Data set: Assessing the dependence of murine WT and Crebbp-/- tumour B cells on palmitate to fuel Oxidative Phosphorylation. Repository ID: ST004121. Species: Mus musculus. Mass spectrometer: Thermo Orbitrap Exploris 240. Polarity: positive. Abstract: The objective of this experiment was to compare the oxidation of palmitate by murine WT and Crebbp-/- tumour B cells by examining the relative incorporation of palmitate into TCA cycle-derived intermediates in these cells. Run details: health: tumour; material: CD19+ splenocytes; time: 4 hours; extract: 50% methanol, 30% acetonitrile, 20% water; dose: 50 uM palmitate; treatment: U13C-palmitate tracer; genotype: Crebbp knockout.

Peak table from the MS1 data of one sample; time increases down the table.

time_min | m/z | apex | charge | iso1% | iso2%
1.50 | 482.324 | 9.9e5 | 1 | 29 | -
1.50 | 476.307 | 8.8e5 | - | - | -
1.50 | 512.394 | 8.5e5 | - | - | -
1.50 | 244.191 | 7.7e5 | - | - | -
1.50 | 226.180 | 6.6e5 | - | - | -
1.50 | 480.345 | 4.3e5 | - | - | -
1.50 | 384.221 | 4.3e5 | - | - | -
1.50 | 546.354 | 3.5e5 | - | - | -
1.50 | 454.293 | 3.4e5 | - | - | -
1.50 | 544.340 | 3.0e5 | - | - | -
1.50 | 227.164 | 2.5e5 | - | - | -
1.50 | 370.296 | 2.0e5 | - | - | -
1.50 | 421.234 | 1.7e5 | - | - | -
1.51 | 372.311 | 1.1e6 | 1 | 34 | -
1.51 | 432.280 | 9.5e5 | 1 | 22 | -
1.51 | 371.327 | 6.8e5 | - | - | -
1.51 | 398.327 | 6.6e5 | - | - | -
1.51 | 258.279 | 4.8e5 | - | - | -
1.51 | 386.358 | 3.6e5 | - | - | -
1.51 | 163.075 | 2.9e5 | - | - | -
1.51 | 162.111 | 2.6e5 | - | - | -
1.51 | 414.380 | 2.5e5 | - | - | -
1.51 | 550.387 | 2.4e5 | - | - | -
1.51 | 399.358 | 2.1e5 | - | - | -
1.51 | 124.085 | 1.5e5 | - | - | -
1.51 | 197.117 | 1.4e5 | - | - | -
1.53 | 388.254 | 1.3e6 | - | - | -
1.53 | 179.128 | 1.2e6 | - | - | -
1.53 | 508.376 | 6.9e5 | - | - | -
1.53 | 230.248 | 6.6e5 | - | - | -
1.53 | 401.248 | 3.7e5 | - | - | -
1.53 | 226.144 | 3.3e5 | - | - | -
1.53 | 468.309 | 2.9e5 | - | - | -
1.53 | 196.154 | 2.7e5 | - | - | -
1.53 | 494.325 | 2.6e5 | - | - | -
1.53 | 199.113 | 2.4e5 | - | - | -
1.54 | 193.144 | 7.5e5 | - | - | -
1.54 | 301.285 | 4.1e5 | - | - | -
1.54 | 344.280 | 4.0e5 | - | - | -
1.54 | 518.322 | 3.9e5 | - | - | -
1.54 | 506.317 | 3.8e5 | - | - | -
1.54 | 496.316 | 2.7e5 | - | - | -
1.54 | 300.290 | 2.6e5 | - | - | -
1.54 | 117.091 | 2.2e5 | - | - | -
1.54 | 440.314 | 1.9e5 | - | - | -
1.56 | 185.128 | 1.3e6 | - | - | -
1.56 | 165.112 | 1.0e6 | - | - | -
1.56 | 418.265 | 8.4e5 | - | - | -
1.56 | 462.291 | 6.7e5 | - | - | -
1.56 | 262.144 | 3.5e5 | - | - | -
1.56 | 416.337 | 3.4e5 | - | - | -
1.56 | 172.133 | 2.6e5 | - | - | -
1.56 | 180.102 | 2.4e5 | - | - | -
1.56 | 288.144 | 2.4e5 | - | - | -
1.56 | 200.128 | 1.3e5 | - | - | -
1.56 | 302.196 | 1.3e5 | - | - | -
1.58 | 195.123 | 1.1e6 | - | - | -
1.58 | 239.149 | 9.8e5 | - | - | -
1.58 | 228.123 | 9.6e5 | - | - | -
1.58 | 422.185 | 8.0e5 | - | - | -
1.58 | 505.222 | 7.8e5 | - | - | -
1.58 | 256.176 | 6.3e5 | - | - | -
1.58 | 380.174 | 5.2e5 | - | - | -
1.58 | 506.206 | 5.0e5 | - | - | -
1.58 | 394.190 | 4.3e5 | - | - | -
1.58 | 438.180 | 4.1e5 | - | - | -
1.58 | 212.086 | 3.9e5 | - | - | -
1.58 | 182.139 | 3.9e5 | - | - | -
1.58 | 170.118 | 2.9e5 | - | - | -
1.58 | 785.320 | 2.7e5 | - | - | -
1.58 | 707.428 | 2.3e5 | - | - | -
1.58 | 226.107 | 1.5e5 | - | - | -
1.59 | 304.212 | 5.2e5 | - | - | -
1.59 | 336.148 | 4.6e5 | - | - | -
1.59 | 260.186 | 4.3e5 | - | - | -
1.59 | 312.239 | 3.9e5 | - | - | -
1.59 | 410.184 | 3.7e5 | - | - | -
1.59 | 281.150 | 3.1e5 | - | - | -
1.59 | 524.216 | 3.1e5 | - | - | -
1.59 | 330.155 | 3.0e5 | - | - | -
1.59 | 146.118 | 3.0e5 | - | - | -
1.59 | 246.134 | 2.9e5 | - | - | -
1.59 | 183.102 | 2.6e5 | - | - | -
1.59 | 518.275 | 2.5e5 | - | - | -
1.59 | 312.144 | 2.0e5 | - | - | -
1.59 | 585.317 | 1.6e5 | - | - | -
1.59 | 198.112 | 1.3e5 | - | - | -
1.61 | 213.123 | 8.6e5 | - | - | -
1.61 | 192.159 | 7.8e5 | - | - | -
1.61 | 385.197 | 5.6e5 | - | - | -
1.61 | 110.065 | 4.9e5 | - | - | -
1.61 | 186.113 | 4.6e5 | - | - | -
1.61 | 353.266 | 2.8e5 | - | - | -
1.61 | 326.160 | 2.7e5 | - | - | -
1.61 | 168.069 | 2.7e5 | - | - | -
1.61 | 187.108 | 2.5e5 | - | - | -
1.61 | 532.721 | 2.3e5 | 2 | 55 | -
1.61 | 198.124 | 2.1e5 | - | - | -
1.61 | 338.342 | 1.8e5 | - | - | -
1.61 | 244.118 | 1.7e5 | - | - | -
1.61 | 299.160 | 1.7e5 | - | - | -
1.61 | 659.288 | 1.6e5 | - | - | -
1.61 | 317.171 | 1.5e5 | - | - | -
1.61 | 261.160 | 1.5e5 | - | - | -
1.61 | 229.118 | 1.4e5 | - | - | -
1.61 | 174.055 | 1.4e5 | - | - | -
1.62 | 190.107 | 1.2e6 | - | - | -
1.62 | 578.275 | 1.2e6 | 1 | 32 | -
1.62 | 212.088 | 1.1e6 | - | - | -
1.62 | 151.097 | 7.6e5 | - | - | -
1.62 | 280.121 | 7.4e5 | 1 | 14 | -
1.62 | 615.262 | 4.0e5 | 1 | 32 | -
1.62 | 160.097 | 2.7e5 | - | - | -
1.62 | 554.734 | 1.9e5 | - | - | -
1.62 | 142.086 | 1.6e5 | - | - | -
1.62 | 521.217 | 1.6e5 | - | - | -
1.62 | 169.097 | 1.4e5 | - | - | -
1.62 | 523.233 | 1.3e5 | - | - | -
1.62 | 384.213 | 1.3e5 | - | - | -
1.62 | 223.144 | 1.1e5 | - | - | -
1.62 | 425.363 | 1.0e5 | - | - | -
1.64 | 220.118 | 1.0e6 | - | - | -
1.64 | 86.060 | 3.5e5 | - | - | -
1.64 | 168.123 | 2.5e5 | - | - | -
1.64 | 246.170 | 2.3e5 | - | - | -
1.64 | 212.139 | 2.3e5 | - | - | -
1.64 | 429.198 | 2.1e5 | - | - | -
1.64 | 290.123 | 1.8e5 | - | - | -
1.64 | 613.246 | 1.7e5 | - | - | -
1.64 | 154.086 | 1.6e5 | - | - | -
1.64 | 193.095 | 1.4e5 | - | - | -
1.64 | 225.124 | 1.2e5 | - | - | -
1.64 | 539.227 | 1.1e5 | - | - | -
1.64 | 172.110 | 1.1e5 | - | - | -
1.65 | 421.200 | 1.9e5 | - | - | -
1.65 | 215.103 | 1.5e5 | - | - | -
1.65 | 216.123 | 1.5e5 | - | - | -
1.65 | 610.265 | 1.4e5 | - | - | -
1.65 | 439.211 | 1.3e5 | - | - | -
1.65 | 206.139 | 1.2e5 | - | - | -
1.65 | 128.071 | 1.2e5 | - | - | -
1.65 | 157.097 | 9.9e4 | - | - | -
1.65 | 785.613 | 7.1e4 | - | - | -
1.67 | 215.094 | 6.5e5 | - | - | -
1.67 | 222.113 | 4.5e5 | - | - | -
1.67 | 126.091 | 1.3e5 | - | - | -
1.67 | 188.092 | 1.2e5 | - | - | -
1.67 | 291.640 | 1.1e5 | - | - | -
1.67 | 202.107 | 1.0e5 | - | - | -
1.67 | 191.111 | 9.7e4 | - | - | -
1.68 | 102.055 | 2.7e5 | - | - | -
1.68 | 120.066 | 1.7e5 | - | - | -
1.68 | 249.123 | 1.5e5 | - | - | -
1.68 | 220.133 | 1.3e5 | - | - | -
1.68 | 719.410 | 1.2e5 | - | - | -
1.68 | 236.128 | 1.1e5 | - | - | -
1.68 | 798.599 | 9.6e4 | - | - | -
1.68 | 173.117 | 8.5e4 | - | - | -
1.68 | 236.168 | 7.6e4 | - | - | -
1.70 | 212.088 | 1.2e6 | - | - | -
1.70 | 382.201 | 8.3e5 | - | - | -
1.70 | 276.181 | 4.3e5 | - | - | -
1.70 | 282.201 | 3.8e5 | - | - | -
1.70 | 232.154 | 3.4e5 | - | - | -
1.70 | 105.074 | 3.3e5 | - | - | -
1.70 | 113.071 | 2.7e5 | - | - | -
1.70 | 210.112 | 2.1e5 | - | - | -
1.70 | 96.045 | 1.8e5 | - | - | -
1.70 | 405.173 | 1.7e5 | - | - | -
1.70 | 311.164 | 9.0e4 | - | - | -
1.70 | 469.705 | 8.8e4 | - | - | -
1.70 | 315.301 | 7.7e4 | - | - | -
1.70 | 429.699 | 7.0e4 | - | - | -
1.71 | 236.073 | 4.6e5 | - | - | -
1.71 | 867.341 | 3.8e5 | 1 | 35 | -
1.71 | 658.248 | 2.4e5 | - | - | -
1.71 | 156.081 | 2.1e5 | - | - | -
1.71 | 656.754 | 1.7e5 | - | - | -
1.71 | 96.064 | 1.6e5 | - | - | -
1.71 | 130.086 | 1.4e5 | - | - | -
1.71 | 139.050 | 1.0e5 | - | - | -
1.71 | 211.169 | 7.7e4 | - | - | -
1.73 | 212.104 | 6.2e5 | - | - | -
1.73 | 231.134 | 5.6e5 | - | - | -
1.73 | 212.137 | 1.9e5 | - | - | -
1.73 | 386.378 | 1.7e5 | - | - | -
1.73 | 425.188 | 1.1e5 | - | - | -
1.73 | 801.642 | 8.1e4 | - | - | -
1.74 | 172.097 | 1.0e6 | - | - | -
1.74 | 235.080 | 7.5e5 | - | - | -
1.74 | 425.179 | 4.6e5 | - | - | -
1.74 | 212.106 | 2.7e5 | - | - | -
1.74 | 109.076 | 1.7e5 | - | - | -
1.74 | 212.109 | 1.6e5 | - | - | -
1.74 | 152.047 | 1.5e5 | - | - | -
1.74 | 144.982 | 1.5e5 | - | - | -
1.74 | 401.195 | 1.4e5 | - | - | -
1.74 | 235.077 | 9.9e4 | - | - | -
1.74 | 840.645 | 7.4e4 | - | - | -
1.76 | 212.090 | 1.1e6 | - | - | -
